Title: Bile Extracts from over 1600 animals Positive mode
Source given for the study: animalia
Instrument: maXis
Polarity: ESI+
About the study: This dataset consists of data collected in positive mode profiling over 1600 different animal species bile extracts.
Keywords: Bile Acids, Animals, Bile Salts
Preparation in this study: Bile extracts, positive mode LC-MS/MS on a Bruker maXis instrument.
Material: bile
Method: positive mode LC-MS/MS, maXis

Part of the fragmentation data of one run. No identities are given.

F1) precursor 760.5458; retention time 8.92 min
m_z: [158.963,216.920,218.925,226.951,284.935,323.254,339.272,345.231,352.902,414.295,454.218,454.290,455.287,456.285,476.278,477.253,482.322,623.459,757.520,758.428,758.530,760.547]
intensity: [12,15,8,45,8,21,7,14,5,8,14,100,32,6,27,10,6,12,11,8,45,53]

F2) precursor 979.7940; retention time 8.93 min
m_z: [158.962,184.078,200.952,216.896,216.934,219.133,226.951,252.882,297.053,315.188,336.919,352.887,404.907,410.811,436.871,501.275,501.387,502.389,503.398,623.474,641.830,783.532]
intensity: [5,2,3,3,2,3,12,3,2,2,2,2,2,2,3,3,100,34,6,2,2,2]

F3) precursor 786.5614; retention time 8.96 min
m_z: [163.110,200.948,226.951,242.933,336.803,345.240,355.264,419.250,454.225,454.293,455.281,476.195,476.272,482.313,732.516,782.212,783.064,783.190,783.458,784.174,784.510,786.551]
intensity: [8,11,9,7,6,11,8,6,9,33,11,10,30,10,21,8,10,100,6,62,8,26]

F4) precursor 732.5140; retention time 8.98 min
m_z: [226.951,452.272,454.290,476.273,477.154,477.277,478.278,732.512]
intensity: [1,1,5,100,1,28,5,43]

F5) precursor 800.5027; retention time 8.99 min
m_z: [148.010,184.062,200.954,226.958,297.237,476.171,476.272,477.274,478.281,486.264,519.252,519.297,732.208,732.253,732.513,733.324,733.372,733.518,734.442,734.526,735.518,735.569]
intensity: [3,4,3,2,2,7,75,22,7,4,2,5,2,3,100,3,3,35,6,11,3,3]

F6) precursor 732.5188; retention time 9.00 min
m_z: [379.263,414.295,436.283,454.136,454.292,455.294,476.273,477.270,478.276,661.517,732.518]
intensity: [2,3,6,1,100,5,30,9,2,2,14]

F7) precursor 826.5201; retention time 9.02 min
m_z: [463.206,476.093,476.148,476.273,477.174,477.277,478.269,526.255,651.530,758.271,758.534,759.311,759.533,760.415,760.542,761.525,761.558]
intensity: [2,1,2,63,1,16,3,2,2,1,100,1,40,1,11,2,2]

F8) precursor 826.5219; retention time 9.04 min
m_z: [226.955,476.052,476.115,476.158,476.274,477.277,478.287,501.392,507.748,526.225,757.537,758.317,758.533,759.367,759.537,760.381,760.523,761.526]
intensity: [1,1,1,2,79,18,3,1,1,1,1,4,100,2,58,2,9,3]

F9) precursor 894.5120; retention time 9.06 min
m_z: [216.925,226.957,421.240,454.300,476.137,476.275,477.209,477.283,478.245,478.285,625.479,758.191,758.243,758.321,758.380,758.534,759.326,759.537,760.529,761.517,827.494,890.590]
intensity: [2,4,2,2,4,69,2,23,2,3,2,1,2,3,5,100,3,55,15,3,1,2]

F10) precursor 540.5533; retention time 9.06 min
m_z: [200.914,200.950,201.959,256.254,257.145,259.159,270.987,311.294,404.912,537.408,538.534,540.549]
intensity: [2,15,4,2,3,3,2,7,2,2,3,100]

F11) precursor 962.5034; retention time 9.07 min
m_z: [216.926,226.953,352.910,476.271,477.276,478.248,488.399,758.220,758.319,758.395,758.533,759.535,760.454,760.529,760.546,761.548,762.513,894.510,920.450]
intensity: [2,8,3,25,9,2,3,3,3,4,100,42,3,11,12,3,2,4,4]

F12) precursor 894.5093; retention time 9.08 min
m_z: [158.967,216.909,218.929,226.950,352.896,421.236,476.275,477.282,478.280,504.313,551.406,552.413,756.531,758.319,758.383,758.537,759.546,760.481,760.543,761.550,826.473,891.603]
intensity: [2,3,2,5,3,2,61,18,5,3,3,3,3,3,3,100,34,5,13,3,3,2]

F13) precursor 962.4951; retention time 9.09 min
m_z: [107.970,158.962,200.959,216.918,226.953,420.895,476.274,477.280,623.401,758.226,758.360,758.532,759.246,759.532,760.536,761.460,761.590,824.462,824.523,826.455,827.544,894.500]
intensity: [4,8,5,11,13,8,43,11,4,8,10,100,4,45,20,4,6,4,4,4,4,8]

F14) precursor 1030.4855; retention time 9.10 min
m_z: [122.103,176.030,216.928,218.920,226.956,270.966,352.898,362.935,395.865,420.891,443.146,446.820,476.277,477.279,504.265,625.460,698.807,758.539,759.539,760.539,761.505,894.514]
intensity: [5,5,7,6,21,5,9,6,5,7,5,5,25,5,5,5,6,100,45,16,5,5]

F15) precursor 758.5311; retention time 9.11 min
m_z: [135.004,158.961,200.952,216.923,218.920,226.954,317.208,349.212,420.875,436.280,454.287,476.078,476.271,477.279,478.291,494.259,504.307,552.416,625.468,756.518,756.602,758.531]
intensity: [2,2,3,13,2,6,2,2,2,2,7,2,100,36,5,2,5,2,4,2,2,52]

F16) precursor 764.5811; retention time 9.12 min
m_z: [126.054,176.069,200.953,206.897,216.925,218.914,226.953,379.265,454.289,455.288,464.250,482.323,483.222,483.331,484.267,484.333,494.271,504.308,761.468,761.560,762.568,764.582]
intensity: [3,2,5,3,3,2,8,2,13,2,2,100,3,29,2,7,2,2,2,2,10,68]

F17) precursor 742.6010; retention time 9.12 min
m_z: [104.062,104.075,175.151,186.113,200.949,201.163,215.181,226.955,270.973,292.190,308.218,321.260,336.927,339.269,414.310,424.319,425.332,442.246,442.330,443.333,483.316,739.571]
intensity: [9,8,10,26,32,24,13,12,8,8,8,12,11,17,11,27,8,7,100,47,7,14]

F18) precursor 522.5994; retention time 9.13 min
m_z: [124.095,184.073,184.890,190.889,216.933,252.877,270.310,298.345,299.355,456.367,483.288,487.259,522.593]
intensity: [2,3,5,2,2,2,6,9,2,2,2,2,100]

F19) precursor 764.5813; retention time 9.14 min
m_z: [158.964,190.922,200.946,216.922,218.914,226.910,226.955,349.203,354.889,454.292,455.296,476.270,482.323,483.329,484.268,484.322,494.286,625.456,761.560,762.531,762.569,764.574]
intensity: [14,4,13,6,9,7,31,10,4,21,5,7,100,53,6,7,7,4,5,17,24,78]

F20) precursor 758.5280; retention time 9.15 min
m_z: [148.007,158.967,184.073,200.949,216.920,217.924,226.953,294.954,336.931,352.895,420.891,454.253,454.284,476.271,477.217,477.273,551.400,552.405,625.479,754.558,756.444,758.534]
intensity: [4,6,4,7,13,6,19,4,4,5,5,6,4,100,5,31,4,6,6,3,4,51]

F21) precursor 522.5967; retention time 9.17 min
m_z: [135.008,158.947,158.968,184.076,252.865,270.321,298.354,522.596]
intensity: [4,2,4,7,4,5,3,100]

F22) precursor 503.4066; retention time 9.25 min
m_z: [119.094,163.141,219.139,220.140,437.189,501.318,501.347,501.385,503.404]
intensity: [4,4,24,10,6,7,9,6,100]

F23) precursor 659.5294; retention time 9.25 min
m_z: [108.012,147.121,159.115,163.145,195.087,195.103,201.160,219.098,237.114,237.145,251.163,263.165,277.180,299.111,305.234,321.264,356.285,375.255,377.198,377.260,378.263,657.492]
intensity: [9,12,14,14,15,21,10,11,10,45,15,12,22,11,11,15,18,14,12,100,26,34]

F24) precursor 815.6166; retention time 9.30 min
m_z: [135.007,158.968,200.950,216.920,226.930,226.954,306.899,423.015,474.250,477.179,494.253,591.811,758.516,813.619,815.618]
intensity: [6,10,5,7,6,7,5,5,5,6,6,5,7,7,100]

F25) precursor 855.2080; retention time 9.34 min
m_z: [135.006,158.967,226.952,232.913,311.918,349.163,355.083,374.080,378.909,430.921,453.163,488.907,506.924,549.022,553.449,719.612,720.574,722.605,852.493,855.205]
intensity: [2,5,10,2,3,3,3,2,5,3,3,2,3,2,2,2,2,3,6,100]

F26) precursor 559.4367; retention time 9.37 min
m_z: [133.064,158.941,158.970,200.946,216.917,217.934,218.917,226.954,274.207,277.105,277.175,278.158,278.185,289.151,303.273,421.241,492.269,494.288,557.381,557.443,557.488,559.433]
intensity: [3,3,26,7,13,3,5,18,3,5,81,6,12,3,3,4,3,5,4,5,5,100]

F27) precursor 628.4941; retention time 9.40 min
m_z: [158.967,191.029,218.918,226.955,298.272,327.222,343.219,349.193,349.220,351.194,494.275,495.288,560.404,560.506,561.510,562.466,562.500,569.406,614.484]
intensity: [11,5,4,9,5,4,8,4,7,4,8,6,9,100,45,7,4,5,4]

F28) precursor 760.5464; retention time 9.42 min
m_z: [158.966,200.955,216.924,218.924,226.954,362.919,454.296,455.254,476.126,476.272,477.154,477.217,477.278,478.283,758.486,758.540,760.543]
intensity: [2,2,4,2,6,1,2,1,1,100,1,4,26,5,2,1,36]

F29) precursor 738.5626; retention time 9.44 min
m_z: [98.026,135.003,200.957,216.920,226.924,226.949,258.937,260.953,270.978,379.260,436.283,437.280,454.187,454.290,455.159,455.295,456.294,663.503,664.514,736.532,736.564,738.562]
intensity: [2,1,1,1,3,2,1,1,1,2,6,2,3,100,2,23,3,1,1,5,5,73]

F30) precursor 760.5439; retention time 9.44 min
m_z: [158.967,176.040,200.952,216.921,218.915,226.951,294.931,352.898,420.877,454.286,476.114,476.271,477.150,477.218,477.277,477.902,478.234,478.289,560.506,758.509,758.583,760.543]
intensity: [8,1,2,8,3,13,2,2,2,10,3,100,2,5,25,2,2,6,1,3,1,36]

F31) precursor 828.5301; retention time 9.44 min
m_z: [158.853,158.967,216.868,216.922,218.920,226.948,227.956,270.978,281.168,352.857,352.887,362.927,420.890,476.225,476.271,477.283,488.806,758.516,760.302,760.549,761.554,762.544]
intensity: [6,16,6,17,11,47,7,5,7,7,17,7,17,20,100,24,6,8,5,94,64,17]

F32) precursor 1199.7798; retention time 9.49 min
m_z: [677.362,726.784,1197.500,1197.678,1197.753,1199.776]
intensity: [1,2,1,3,4,100]

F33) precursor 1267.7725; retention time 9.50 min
m_z: [462.863,1198.807,1199.449,1199.781,1200.366,1200.522,1200.781,1201.517,1201.656,1201.747,1201.794,1202.757,1203.812,1249.442]
intensity: [4,6,5,100,6,5,78,6,17,32,29,9,5,5]

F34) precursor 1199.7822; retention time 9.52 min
m_z: [216.927,226.892,226.954,362.931,430.920,464.855,498.889,614.830,624.794,624.859,666.848,726.755,900.618,1197.655,1197.728,1197.776,1199.775]
intensity: [1,1,4,2,2,1,2,1,1,1,2,1,2,2,4,4,100]

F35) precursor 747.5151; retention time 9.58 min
m_z: [158.966,200.951,216.920,226.953,270.976,327.164,327.226,328.189,328.233,336.908,336.941,352.903,419.165,419.252,420.254,421.243,437.257,460.277,701.508,702.511,703.507,745.590]
intensity: [9,35,11,18,8,15,100,5,27,8,17,5,8,88,18,6,11,5,31,18,7,6]

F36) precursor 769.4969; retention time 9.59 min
m_z: [158.969,200.949,216.924,226.952,294.941,327.227,328.224,362.888,362.928,419.251,420.262,430.913,437.265,483.349,494.265,495.294,701.503,702.505,766.148,766.580,767.149,769.492]
intensity: [14,6,7,100,6,41,9,8,17,37,15,11,10,7,7,7,22,14,33,5,32,5]

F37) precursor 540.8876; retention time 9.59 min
m_z: [107.971,129.989,135.003,200.902,200.953,201.956,216.926,226.960,237.015,256.263,266.275,267.080,268.944,270.978,284.292,312.290,346.873,371.208,522.504,522.549,538.623,539.328]
intensity: [6,4,10,6,100,7,4,6,4,13,6,4,7,12,10,6,4,4,9,6,4,4]

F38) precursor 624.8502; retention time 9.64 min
m_z: [158.967,200.949,216.920,218.924,226.911,226.954,294.912,329.948,393.979,415.973,455.989,457.976,475.986,477.982,478.986,495.995,540.003,541.019,542.029,558.019,622.035,623.035]
intensity: [12,5,14,9,5,21,3,3,6,5,7,3,4,4,4,3,15,5,3,4,100,16]

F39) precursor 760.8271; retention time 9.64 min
m_z: [158.966,200.952,216.922,218.915,223.062,226.954,294.928,294.948,352.882,354.899,362.925,419.264,420.877,421.221,429.084,476.204,476.271,477.280,478.001,482.319,488.893,689.515]
intensity: [19,17,54,11,8,100,9,9,13,6,17,5,8,7,5,5,27,7,5,5,7,7]

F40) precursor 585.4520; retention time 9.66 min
m_z: [135.002,154.980,158.950,166.923,175.952,176.063,200.949,226.955,239.102,244.988,301.180,301.211,333.167,529.383,583.470]
intensity: [42,28,35,29,47,35,88,100,34,32,30,54,48,73,63]

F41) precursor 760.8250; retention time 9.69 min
m_z: [135.007,158.964,200.946,216.925,217.950,218.920,223.058,226.953,270.978,294.945,352.894,404.918,420.885,476.273,477.198,477.279,488.833,689.464,690.532,691.496,695.539,758.522]
intensity: [7,17,11,59,9,25,8,100,7,9,23,11,15,17,7,11,7,6,7,8,7,9]

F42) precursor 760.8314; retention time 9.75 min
m_z: [134.992,135.010,158.967,200.956,216.926,218.891,218.920,226.953,284.913,294.936,304.980,327.227,337.937,352.902,354.871,357.156,362.928,418.886,420.894,476.294,691.442,759.280]
intensity: [6,4,10,15,55,8,16,100,4,6,4,6,4,7,4,4,7,4,4,7,5,4]

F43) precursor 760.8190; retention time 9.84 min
m_z: [98.072,101.075,134.013,138.032,158.965,200.947,201.142,216.924,218.915,226.949,227.946,284.918,286.949,294.944,352.892,354.893,362.920,420.885,421.241,477.290,555.422,758.529]
intensity: [5,30,5,5,21,19,5,33,9,100,7,6,7,14,19,5,9,9,8,5,6,12]

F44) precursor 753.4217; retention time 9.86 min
m_z: [158.013,200.944,216.920,226.955,286.037,354.896,495.269,607.378,615.445,615.506,685.189,685.430,686.280,686.437,687.307,687.441,688.448,711.399,712.374,727.454,751.520,751.565]
intensity: [2,2,5,7,1,2,3,2,2,3,2,100,2,52,2,16,2,2,2,2,2,3]

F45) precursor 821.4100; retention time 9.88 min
m_z: [158.105,158.152,158.966,160.124,200.949,216.922,226.949,311.953,394.896,412.851,685.432,686.269,686.437,687.358,687.436,688.375,688.413,726.462,751.502,751.567,752.565,764.608]
intensity: [2,3,5,2,2,7,8,2,2,2,100,3,47,3,13,2,2,3,2,5,4,2]

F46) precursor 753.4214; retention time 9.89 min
m_z: [158.969,180.129,200.960,216.922,218.928,226.948,276.877,285.281,351.242,352.225,615.495,616.493,685.133,685.335,685.434,686.375,686.441,687.444,709.377,710.383,711.370,751.552]
intensity: [4,3,9,11,4,16,4,3,3,3,12,4,3,11,100,12,47,10,6,7,4,3]

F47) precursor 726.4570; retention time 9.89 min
m_z: [685.433,686.437,687.441,688.443,703.448,726.456]
intensity: [100,46,12,2,1,1]

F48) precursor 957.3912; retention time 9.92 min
m_z: [158.968,159.979,200.949,216.925,218.921,226.891,226.952,227.962,294.942,299.122,299.175,312.035,326.917,352.893,362.932,420.893,422.887,685.438,686.403,686.472,955.698,955.743]
intensity: [30,3,5,6,3,6,100,3,15,2,9,2,3,4,4,3,3,16,4,4,3,6]

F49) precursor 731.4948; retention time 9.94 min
m_z: [158.965,200.950,207.988,216.929,226.955,256.962,270.978,320.872,321.948,324.898,325.211,327.218,454.300,685.448,686.286,686.439,687.256,687.313,687.385,687.447,688.442,689.453]
intensity: [12,10,6,6,33,8,5,5,6,6,6,8,6,8,5,50,10,7,49,100,39,8]

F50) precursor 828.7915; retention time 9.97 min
m_z: [124.083,158.960,160.046,163.075,176.055,200.949,216.926,218.923,226.951,294.936,352.893,353.913,354.868,354.897,362.921,420.880,422.871,430.912,486.281,488.869,692.532,760.570]
intensity: [6,11,6,6,8,6,44,12,100,10,29,10,5,19,19,19,7,22,14,6,6,6]

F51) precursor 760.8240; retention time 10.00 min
m_z: [101.074,150.125,158.960,200.958,216.923,217.946,218.919,226.950,227.957,243.935,270.978,284.905,294.936,352.818,352.879,352.908,362.889,362.938,420.889,421.228,430.924,476.276]
intensity: [5,3,6,9,28,3,11,100,6,3,8,6,4,3,6,11,4,5,8,5,4,6]

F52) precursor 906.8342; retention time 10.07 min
m_z: [151.078,158.970,174.015,200.951,216.922,218.908,226.953,227.946,228.944,251.160,294.930,326.902,362.859,362.923,363.935,430.911,498.904,614.988,634.886,703.535,727.621,906.839]
intensity: [3,5,3,5,4,4,100,4,4,3,19,4,4,33,3,32,8,3,3,3,4,3]

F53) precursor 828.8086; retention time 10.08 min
m_z: [135.006,148.008,158.967,216.925,218.917,226.953,252.238,264.268,270.981,285.014,294.944,336.926,352.829,352.882,352.905,354.900,362.921,420.882,422.869,430.915,486.259,526.262]
intensity: [9,16,16,44,7,100,9,9,8,8,16,17,9,13,12,9,10,20,8,11,21,10]

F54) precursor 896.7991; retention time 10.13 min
m_z: [158.966,200.946,216.924,218.919,226.953,243.934,270.976,294.939,352.888,362.916,410.867,420.882,422.904,430.852,430.908,437.195,488.868,566.889,607.483,624.845,691.513,830.492]
intensity: [24,10,39,9,100,7,6,7,32,9,6,29,11,7,10,6,9,6,7,6,6,14]

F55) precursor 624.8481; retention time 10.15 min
m_z: [148.943,158.965,200.954,216.920,226.949,227.957,329.961,331.928,340.283,340.347,352.903,373.965,393.967,415.989,475.995,477.959,540.004,558.007,558.031,621.928,622.027,623.037]
intensity: [4,16,10,20,39,4,4,6,4,5,4,7,4,4,6,4,23,4,5,12,100,17]

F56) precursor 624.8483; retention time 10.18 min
m_z: [148.943,158.966,200.955,216.925,218.920,226.950,227.959,331.947,336.924,352.940,413.969,455.989,457.971,475.991,477.989,493.987,540.010,541.019,558.011,622.028,622.982,623.033]
intensity: [3,13,10,19,7,45,4,3,3,3,5,8,4,7,9,4,14,3,6,100,5,22]

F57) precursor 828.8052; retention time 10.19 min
m_z: [135.009,158.965,216.897,216.925,218.922,226.952,227.956,269.990,270.978,284.904,294.935,352.897,354.894,362.898,362.924,420.842,420.882,486.256,487.257,490.861,824.687,825.521]
intensity: [8,17,12,42,24,100,7,8,7,8,9,19,10,11,12,7,19,13,8,9,7,7]

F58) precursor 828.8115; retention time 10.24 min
m_z: [135.009,142.933,158.967,200.943,216.926,218.919,226.951,227.954,270.991,284.859,284.919,294.946,352.902,354.877,362.918,420.886,422.875,486.264,591.500,623.512,694.514,826.523]
intensity: [10,6,12,8,33,11,100,9,7,6,6,6,31,10,12,36,6,15,6,6,7,7]

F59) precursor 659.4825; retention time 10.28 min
m_z: [158.966,176.074,191.056,216.931,218.929,226.957,284.910,301.214,318.931,335.256,362.921,384.135,591.207,591.341,591.497,592.434,592.488,593.500]
intensity: [5,3,3,6,4,5,3,4,3,3,3,3,3,6,100,10,33,10]

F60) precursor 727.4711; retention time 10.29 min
m_z: [135.003,158.950,158.971,216.924,226.955,228.986,362.920,420.843,591.331,591.496,592.493,593.473,593.526,685.436,686.344,686.384,686.452,687.399,687.466,725.652]
intensity: [6,5,13,7,20,6,5,5,6,100,48,11,6,69,5,11,41,5,10,6]

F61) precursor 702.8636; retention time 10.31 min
m_z: [156.983,158.921,158.968,159.973,200.955,210.061,216.917,226.953,227.956,228.959,294.940,295.070,318.176,362.914,423.321,494.824,570.036,700.491]
intensity: [2,2,30,3,3,2,2,100,5,2,9,2,2,9,2,2,2,2]

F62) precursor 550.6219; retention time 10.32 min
m_z: [135.013,298.344,550.624]
intensity: [6,9,100]

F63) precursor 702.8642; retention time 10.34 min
m_z: [135.008,158.965,200.947,208.890,209.128,226.876,226.950,227.948,228.949,229.002,294.928,304.939,362.926,420.275,430.914,699.586,699.629]
intensity: [2,23,1,2,2,2,100,6,2,1,5,1,5,2,6,2,2]
